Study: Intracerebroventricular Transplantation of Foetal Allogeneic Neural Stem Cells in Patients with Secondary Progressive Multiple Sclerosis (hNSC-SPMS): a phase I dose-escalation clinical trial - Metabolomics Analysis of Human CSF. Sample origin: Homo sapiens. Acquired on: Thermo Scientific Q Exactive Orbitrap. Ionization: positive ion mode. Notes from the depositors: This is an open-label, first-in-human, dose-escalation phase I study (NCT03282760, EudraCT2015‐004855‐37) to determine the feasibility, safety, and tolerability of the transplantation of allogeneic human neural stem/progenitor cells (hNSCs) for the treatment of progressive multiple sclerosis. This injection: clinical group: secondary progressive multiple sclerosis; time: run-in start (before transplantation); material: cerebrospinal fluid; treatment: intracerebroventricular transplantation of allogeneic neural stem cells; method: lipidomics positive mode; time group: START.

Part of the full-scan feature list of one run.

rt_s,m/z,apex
114,342.0542,1.1e5
114,319.2994,1.1e5
114,286.0088,9.5e4
114,253.9964,9.4e4
114,194.0474,9.4e4
114,325.0219,9.1e4
114,438.6148,9.1e4
114,178.4755,9.1e4
114,327.0566,8.8e4
114,176.9848,7.8e4
114,327.1471,6.7e4
115,265.0887,2.4e5
115,252.1482,2.2e5
115,230.9980,2.1e5
115,239.0758,1.9e5
115,535.1994,1.9e5
115,238.0782,1.9e5
115,153.0033,1.8e5
115,181.0709,1.7e5
115,170.0342,1.6e5
115,271.0656,1.2e5
115,345.0673,1.2e5
115,194.0298,1.2e5
115,268.0889,1.0e5
115,143.0551,9.9e4
115,463.4097,9.1e4
115,445.3839,8.9e4
115,479.3195,8.6e4
115,482.4045,8.3e4
115,344.0869,7.3e4
115,247.0118,7.1e4
115,140.9855,6.2e4
117,410.3741,2.3e5
117,265.0186,1.6e5
117,522.2040,1.5e5
117,545.0795,1.3e5
117,341.0042,7.0e4
118,401.0753,2.5e5
118,709.1474,2.0e5
118,374.3021,1.6e5
118,710.1475,1.6e5
118,324.9863,1.4e5
119,357.0497,2.7e5
119,561.0972,2.6e5
119,360.0270,2.5e5
119,487.1468,2.3e5
119,525.1850,2.3e5
119,523.0689,2.0e5
119,449.0960,1.9e5
119,382.0435,1.6e5
119,507.1567,1.3e5
120,263.2367,2.5e5
120,589.3277,2.1e5
120,491.1252,1.8e5
120,471.0597,1.6e5
120,595.1369,1.3e5
120,302.2449,9.4e4
120,334.3105,9.1e4
121,420.3312,5.7e4
123,655.1329,2.0e5
123,354.2845,1.0e5
124,563.0915,1.8e5
124,704.2137,9.2e4
125,387.3099,2.3e5
125,507.0650,7.5e4
126,452.3943,8.5e4
126,158.9724,6.2e4
126,228.1594,5.2e4
126,166.0515,4.9e4
128,724.4085,2.1e5
128,819.2366,2.0e5
128,341.3054,1.0e5
128,244.1028,7.1e4
128,297.2784,7.0e4
128,203.0875,5.8e4
129,778.2096,2.8e5
129,573.1467,2.2e5
129,449.3363,2.0e5
129,370.8986,1.9e5
129,553.8086,1.2e5
129,597.1141,1.1e5
129,370.3555,8.6e4
130,281.0426,2.9e5
130,554.5394,2.2e5
130,339.0388,1.8e5
130,619.1403,1.7e5
130,412.3883,1.6e5
130,268.9953,1.6e5
130,610.2384,1.3e5
130,563.1649,1.2e5
130,329.0354,1.0e5
130,301.0659,9.5e4
130,226.0644,9.0e4
130,221.0841,8.8e4
130,371.9050,8.4e4
130,183.0613,8.0e4
131,491.0358,1.7e5
131,612.2165,1.3e5
131,821.2378,1.0e5
131,435.2567,9.8e4
131,248.9871,7.2e4
131,347.1211,4.5e4
132,265.2524,1.8e5
132,304.2611,1.4e5
132,572.1487,1.1e5
132,283.0393,5.1e4
135,644.1875,1.3e5
136,238.0779,2.5e5
136,181.0710,2.0e5
136,311.0975,1.2e5
136,163.0603,1.1e5
137,522.2042,2.1e5
137,239.0759,1.9e5
137,360.3236,1.7e5
137,545.0798,1.6e5
137,526.0954,1.6e5
137,450.1144,1.4e5
137,709.1465,1.2e5
137,546.0801,1.1e5
137,374.0795,9.9e4
137,710.1472,9.4e4
137,489.0553,7.6e4
140,948.2350,2.5e5
140,947.2354,2.3e5
140,509.1717,2.1e5
140,491.1253,2.0e5
140,357.0498,2.0e5
140,432.0682,1.8e5
140,433.0479,1.7e5
140,695.0939,1.7e5
140,567.1169,1.6e5
140,475.1852,1.5e5
140,627.1616,1.4e5
140,433.0835,1.4e5
140,419.0850,1.3e5
140,361.0070,1.2e5
140,526.1385,1.1e5
140,711.1451,7.3e4
141,683.2351,2.0e5
141,344.9765,1.7e5
141,655.1030,1.4e5
141,415.3412,1.4e5
141,419.3157,1.0e5
141,583.0811,7.1e4
141,383.0457,4.3e4
141,200.9963,3.5e4
142,243.0709,2.9e5
142,627.7570,2.0e5
142,698.2734,1.4e5
142,684.2565,8.8e4
142,221.0849,6.5e4
142,226.0466,6.4e4
142,392.1092,5.9e4
142,482.4053,4.4e4
144,781.1874,2.5e5
144,782.1886,2.1e5
144,334.3103,9.1e4
144,629.6238,5.6e4
144,166.0515,4.5e4
145,438.3790,3.9e4
147,779.2110,2.0e5
147,381.2975,9.7e4
147,820.2387,9.6e4
147,718.2081,8.6e4
147,575.1054,6.4e4
147,598.1137,6.3e4
149,619.0974,9.0e4
149,655.1682,8.3e4
149,583.2062,5.9e4
149,329.0070,5.5e4
150,504.1075,2.6e5
150,596.2232,2.2e5
150,505.1051,1.8e5
150,589.1217,1.1e5
150,319.2995,7.1e4
150,238.0788,5.9e4
150,563.1646,5.5e4
150,584.2050,3.7e4
151,651.1020,2.2e5
151,476.0030,1.7e5
151,491.0346,1.6e5
151,507.0662,1.4e5
151,581.1024,1.1e5
151,700.2527,1.0e5
151,579.1959,1.0e5
151,476.9993,9.7e4
151,567.1238,9.1e4
151,580.1968,6.5e4
151,448.3500,4.3e4
151,562.1282,4.2e4
151,412.0937,4.0e4
151,227.1059,3.4e4
152,475.0034,2.9e5
152,429.2400,1.5e5
152,651.1442,1.3e5
152,436.3421,1.2e5
152,851.2509,1.1e5
152,891.2771,1.1e5
152,261.1484,1.0e5
152,695.1378,8.7e4
152,492.4048,7.9e4
152,773.2916,7.5e4
152,639.1615,6.8e4
152,840.1563,5.6e4
152,190.0498,4.3e4
152,495.2697,3.5e4
154,695.0952,7.9e4
154,259.1903,6.9e4
154,478.1778,5.8e4
154,842.1571,4.7e4
154,454.2923,4.4e4
155,464.3732,4.6e4
156,508.1899,6.0e4
156,852.2250,5.5e4
156,854.2277,3.9e4
159,669.1540,9.5e4
159,729.1874,7.2e4
159,312.3260,5.5e4
159,396.3947,4.2e4
159,596.1571,2.5e4
159,389.0155,2.3e4
159,399.3467,2.1e4
160,321.3153,1.2e5
160,247.0040,9.2e4
160,647.1652,8.7e4
160,670.2427,4.7e4
160,420.3322,3.2e4
160,154.1201,2.2e4
161,781.1885,2.3e5
161,797.1612,7.5e4
161,741.1950,5.2e4
161,368.4251,5.0e4
161,742.1961,5.0e4
161,672.2181,3.9e4
161,337.0752,2.6e4
163,419.3155,1.5e5
163,780.1900,1.2e5
163,262.9817,5.3e4
163,821.2164,3.4e4
163,477.3686,2.7e4
163,186.1490,1.9e4
165,614.1639,4.4e4
165,433.3315,4.2e4
165,297.2427,2.1e4
165,416.2153,1.9e4
165,413.0905,1.6e4
167,366.3733,1.1e5
167,803.2065,6.9e4
167,473.2650,6.4e4
167,745.1533,5.7e4
167,767.1354,4.5e4
167,583.2074,2.9e4
168,757.2558,1.9e5
168,711.4938,4.6e4
168,286.0994,1.6e4
169,850.2510,2.6e5
169,953.2234,6.0e4
169,912.1971,5.5e4
169,913.1976,5.4e4
169,230.1752,1.8e4
171,447.3471,2.0e5
171,521.1836,4.3e4
171,474.2684,2.2e4
172,505.4003,5.3e4
172,469.3293,3.2e4
172,598.2002,2.6e4
173,247.1666,3.1e4
173,519.3438,2.6e4
173,425.3631,2.4e4
173,688.1853,2.2e4
173,459.2855,2.2e4
173,461.3623,2.0e4
173,156.1021,1.9e4
173,445.2338,1.9e4
173,170.1653,1.8e4
174,685.1859,5.7e4
174,597.1355,3.4e4
174,655.1947,3.1e4
174,708.1701,3.0e4
174,166.0516,2.6e4
174,579.1053,2.5e4
176,721.5070,2.3e5
176,664.4572,9.2e4
176,764.5746,2.2e4
177,202.0562,2.0e4
177,160.1333,1.5e4
178,185.0859,4.9e4
178,852.2293,4.4e4
178,893.2559,3.4e4
178,226.1095,1.9e4
180,394.3463,4.2e4
180,206.0276,2.9e4
180,284.0467,2.8e4
180,186.0858,2.1e4
181,303.0778,9.2e4
181,203.0768,3.1e4
181,282.0137,2.4e4
181,570.4582,2.0e4
182,221.1236,2.6e5
182,326.0938,1.1e5
182,263.1344,8.5e4
182,367.0703,6.5e4
182,322.9902,3.9e4
182,202.1290,3.2e4
182,222.0052,2.9e4
182,285.0666,2.7e4
182,300.0243,2.4e4
182,227.0563,1.9e4
184,760.5852,1.1e5
184,319.0555,7.6e4
184,142.0350,6.2e4
184,303.1141,4.9e4
184,198.9892,2.6e4
184,144.1021,1.5e4
185,205.1106,2.0e5
185,265.1682,1.1e5
185,158.0127,8.2e4
185,342.0714,7.5e4
185,200.9968,4.7e4
185,383.0477,4.3e4
185,319.0919,2.6e4
185,162.0666,2.3e4
185,181.0719,1.7e4
186,361.1023,1.5e5
186,204.1139,1.4e5
186,347.1217,7.7e4
186,223.1213,3.8e4
186,325.0233,2.9e4
186,240.9866,2.3e4
186,141.9835,2.2e4
186,224.0980,2.0e4
187,177.0436,1.6e5
187,241.0361,6.4e4
187,261.1551,4.7e4
187,346.1011,2.6e4
187,317.0224,2.3e4
187,222.0926,2.3e4
187,183.0118,2.2e4
187,200.0233,2.2e4
187,348.0988,2.2e4
187,246.1439,1.8e4
187,182.0665,1.7e4
187,206.0875,1.6e4
189,279.1482,1.7e5
189,301.0449,7.5e4
189,179.0766,5.7e4
189,158.0490,5.5e4
189,260.1536,5.2e4
189,221.0873,5.2e4
189,200.0960,3.8e4
189,260.0809,3.5e4
189,176.9832,3.5e4
189,241.1229,3.3e4
189,321.0802,2.8e4
189,228.0829,2.8e4
190,218.1066,8.9e4
190,328.0909,3.0e4
190,219.1443,3.0e4
190,258.9978,2.4e4
190,258.1381,2.2e4
190,217.0751,1.9e4
191,721.5070,2.5e5
191,199.0014,1.2e5
191,750.5586,1.1e5
191,680.4808,7.0e4
191,764.5741,5.0e4
191,199.0757,3.6e4
191,163.0636,2.6e4
191,205.0672,2.6e4
191,614.5726,2.5e4
191,361.0775,2.1e4
191,220.0278,2.1e4
191,277.0084,2.0e4
191,344.1042,1.8e4
191,156.0333,1.8e4
191,161.0145,1.7e4
193,199.9992,1.6e5
193,264.1723,1.3e5
193,219.0303,1.2e5
193,175.0644,7.0e4
193,247.1141,5.4e4
193,218.0325,5.1e4
193,243.1191,4.4e4
193,195.0542,3.0e4
193,201.1085,2.5e4
193,200.0345,2.5e4
193,363.0989,2.2e4
193,266.1715,1.8e4
194,203.0880,1.7e5
194,550.6290,1.3e5
194,512.5042,6.4e4
194,237.1011,6.1e4
194,235.1220,5.5e4
194,201.0974,5.5e4
194,244.1146,2.7e4
194,187.0565,2.3e4
194,302.0480,1.6e4
195,345.0997,6.7e4
195,237.1376,6.1e4
195,177.0800,5.7e4
